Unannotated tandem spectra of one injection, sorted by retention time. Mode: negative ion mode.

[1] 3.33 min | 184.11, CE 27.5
68.99 (int. 120)
88.97 (int. 412)
96.88 (int. 66)
99.06 (int. 41)
100.98 (int. 85)
124.23 (int. 49)
125.13 (int. 117)
139.08 (int. 1000)
140.05 (int. 382)
140.91 (int. 109)
151.16 (int. 69)
153.13 (int. 123)
154.92 (int. 121)
165.01 (int. 658)
166.06 (int. 133)
167.02 (int. 62)
183.91 (int. 125)

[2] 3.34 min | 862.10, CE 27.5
723.62 (int. 398)
724.47 (int. 87)
732.52 (int. 98)
741.69 (int. 42)
750.23 (int. 45)
750.91 (int. 58)
763.27 (int. 268)
763.89 (int. 238)
764.69 (int. 45)
772.36 (int. 580)
773.02 (int. 1000)
804.23 (int. 56)
830.86 (int. 244)
831.66 (int. 171)
835.36 (int. 50)
840.05 (int. 126)
841.03 (int. 67)
843.74 (int. 269)
844.55 (int. 354)
845.49 (int. 61)
852.76 (int. 439)
853.45 (int. 57)

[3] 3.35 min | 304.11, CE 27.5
260.09 (int. 1000)

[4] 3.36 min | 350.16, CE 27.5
211.25 (int. 104)
245.11 (int. 231)
263.06 (int. 1000)

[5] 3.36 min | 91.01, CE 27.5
59.01 (int. 66)
70.94 (int. 97)
89.00 (int. 49)
90.96 (int. 1000)

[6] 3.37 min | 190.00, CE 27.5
146.94 (int. 1000)
147.99 (int. 86)
175.05 (int. 155)
190.01 (int. 495)

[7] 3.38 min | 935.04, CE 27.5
539.24 (int. 1000)
540.29 (int. 280)
619.30 (int. 503)
620.23 (int. 199)
637.24 (int. 902)
638.30 (int. 293)
902.89 (int. 42)
904.35 (int. 41)
917.05 (int. 598)
917.88 (int. 156)
918.86 (int. 52)
926.11 (int. 317)

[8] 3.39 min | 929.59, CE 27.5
798.99 (int. 47)
840.97 (int. 55)
863.32 (int. 326)
864.07 (int. 79)
902.89 (int. 99)
903.78 (int. 90)
910.84 (int. 43)
911.86 (int. 1000)
912.73 (int. 453)

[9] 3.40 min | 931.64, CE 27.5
739.57 (int. 425)
775.54 (int. 68)
820.58 (int. 1000)
821.45 (int. 251)
832.35 (int. 44)
841.13 (int. 130)
850.43 (int. 63)
851.13 (int. 92)
863.35 (int. 64)
863.96 (int. 67)
886.48 (int. 79)
900.07 (int. 68)
909.03 (int. 41)
912.23 (int. 395)
913.12 (int. 85)
914.28 (int. 203)
921.14 (int. 241)
922.02 (int. 46)

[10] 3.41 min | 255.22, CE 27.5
153.99 (int. 138)
193.14 (int. 706)
194.10 (int. 109)
210.01 (int. 42)
211.28 (int. 59)
237.10 (int. 1000)
238.09 (int. 133)
255.30 (int. 44)

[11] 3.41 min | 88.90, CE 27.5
88.91 (int. 1000)

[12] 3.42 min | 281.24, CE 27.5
263.13 (int. 1000)

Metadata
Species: Rattus norvegicus
MS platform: Thermo Q Exactive Orbitrap
Preparation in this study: Brain hemisphere flash frozen in liquid nitrogen; reversed phase ACE Excel 2 C18-PFP column (100 x 2.1 mm, 2 um); Thermo Q Exactive Orbitrap, positive and negative modes.
Material: brain tissue
Method: negative mode, reversed phase C18-PFP
Run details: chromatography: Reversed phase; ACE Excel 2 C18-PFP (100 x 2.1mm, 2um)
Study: Cocaine administration and withdrawal
